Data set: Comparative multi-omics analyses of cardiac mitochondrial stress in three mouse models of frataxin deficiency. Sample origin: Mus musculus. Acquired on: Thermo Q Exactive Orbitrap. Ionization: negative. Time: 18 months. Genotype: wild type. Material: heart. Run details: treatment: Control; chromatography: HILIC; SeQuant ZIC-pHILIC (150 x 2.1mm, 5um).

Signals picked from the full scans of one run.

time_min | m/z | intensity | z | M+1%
10.84 | 275.099 | 5.2e4 | - | -
10.84 | 100.961 | 5.1e4 | - | -
10.84 | 209.067 | 4.8e4 | - | -
10.84 | 154.993 | 4.8e4 | - | -
10.84 | 205.046 | 4.7e4 | - | -
10.84 | 152.937 | 4.4e4 | - | -
10.84 | 238.109 | 4.1e4 | - | -
10.84 | 229.072 | 3.5e4 | - | -
10.86 | 237.125 | 2.9e5 | 1 | 19
10.86 | 202.978 | 1.7e5 | - | -
10.86 | 154.869 | 1.4e5 | - | -
10.86 | 78.959 | 1.1e5 | - | -
10.86 | 188.093 | 1.1e5 | - | -
10.86 | 134.943 | 8.9e4 | - | -
10.86 | 183.006 | 8.8e4 | - | -
10.86 | 96.987 | 7.4e4 | - | -
10.86 | 184.986 | 7.0e4 | - | -
10.86 | 282.065 | 6.9e4 | - | -
10.86 | 242.103 | 6.5e4 | - | -
10.86 | 147.020 | 6.1e4 | - | -
10.86 | 150.020 | 4.5e4 | - | -
10.86 | 132.900 | 4.2e4 | - | -
10.86 | 195.976 | 4.1e4 | - | -
10.86 | 293.176 | 4.1e4 | - | -
10.88 | 92.928 | 3.1e5 | - | -
10.88 | 72.009 | 2.1e5 | - | -
10.88 | 142.009 | 1.4e5 | - | -
10.88 | 302.055 | 1.2e5 | - | -
10.88 | 324.124 | 1.1e5 | - | -
10.88 | 542.056 | 8.6e4 | - | -
10.88 | 678.096 | 6.6e4 | - | -
10.88 | 160.978 | 5.7e4 | - | -
10.88 | 105.032 | 5.3e4 | - | -
10.88 | 318.042 | 5.3e4 | - | -
10.88 | 176.981 | 5.1e4 | - | -
10.88 | 130.042 | 3.8e4 | - | -
10.90 | 346.071 | 2.0e5 | - | -
10.90 | 122.025 | 1.9e5 | - | -
10.90 | 421.035 | 1.9e5 | - | -
10.90 | 148.033 | 1.6e5 | - | -
10.90 | 162.077 | 1.1e5 | - | -
10.90 | 190.036 | 1.1e5 | - | -
10.90 | 175.086 | 9.4e4 | - | -
10.90 | 198.008 | 8.0e4 | - | -
10.90 | 721.064 | 7.3e4 | - | -
10.90 | 115.015 | 6.6e4 | - | -
10.90 | 97.973 | 6.2e4 | - | -
10.90 | 196.986 | 5.7e4 | - | -
10.90 | 83.014 | 4.7e4 | - | -
10.90 | 179.035 | 4.5e4 | - | -
10.90 | 170.082 | 4.1e4 | - | -
10.90 | 175.025 | 3.5e4 | - | -
10.92 | 80.917 | 3.5e5 | - | -
10.92 | 99.009 | 3.5e5 | - | -
10.92 | 78.919 | 3.0e5 | - | -
10.92 | 214.996 | 2.2e5 | - | -
10.92 | 354.022 | 2.1e5 | - | -
10.92 | 423.033 | 1.7e5 | - | -
10.92 | 348.087 | 1.5e5 | - | -
10.92 | 332.059 | 1.3e5 | - | -
10.92 | 269.014 | 1.3e5 | - | -
10.92 | 561.112 | 1.1e5 | - | -
10.92 | 104.031 | 7.2e4 | - | -
10.92 | 214.012 | 6.4e4 | - | -
10.92 | 112.015 | 6.4e4 | - | -
10.92 | 299.025 | 5.7e4 | - | -
10.92 | 187.061 | 5.2e4 | - | -
10.92 | 425.982 | 5.1e4 | - | -
10.92 | 272.007 | 4.9e4 | - | -
10.92 | 136.964 | 4.8e4 | - | -
10.92 | 343.082 | 4.6e4 | - | -
10.92 | 334.056 | 4.2e4 | - | -
10.92 | 172.001 | 4.2e4 | - | -
10.92 | 137.892 | 3.9e4 | - | -
10.92 | 193.035 | 3.6e4 | - | -
10.92 | 191.011 | 3.0e4 | - | -
10.94 | 161.009 | 3.1e5 | - | -
10.94 | 294.993 | 1.6e5 | - | -
10.94 | 837.197 | 1.1e5 | - | -
10.94 | 132.868 | 1.0e5 | - | -
10.94 | 389.144 | 9.0e4 | - | -
10.94 | 259.093 | 6.6e4 | - | -
10.94 | 239.140 | 6.4e4 | - | -
10.94 | 161.994 | 6.4e4 | - | -
10.94 | 134.865 | 6.1e4 | - | -
10.94 | 157.062 | 5.3e4 | - | -
10.94 | 210.983 | 5.0e4 | - | -
10.94 | 164.994 | 3.2e4 | - | -
10.94 | 293.997 | 3.1e4 | - | -
10.94 | 207.008 | 2.5e4 | - | -
10.96 | 299.103 | 2.6e5 | - | -
10.96 | 127.999 | 1.4e5 | - | -
10.96 | 349.184 | 1.2e5 | - | -
10.96 | 232.047 | 1.2e5 | - | -
10.96 | 254.882 | 9.0e4 | - | -
10.96 | 252.884 | 8.1e4 | - | -
10.96 | 200.056 | 5.2e4 | - | -
10.96 | 179.997 | 5.2e4 | - | -
10.96 | 390.982 | 5.2e4 | - | -
10.96 | 154.051 | 5.1e4 | - | -
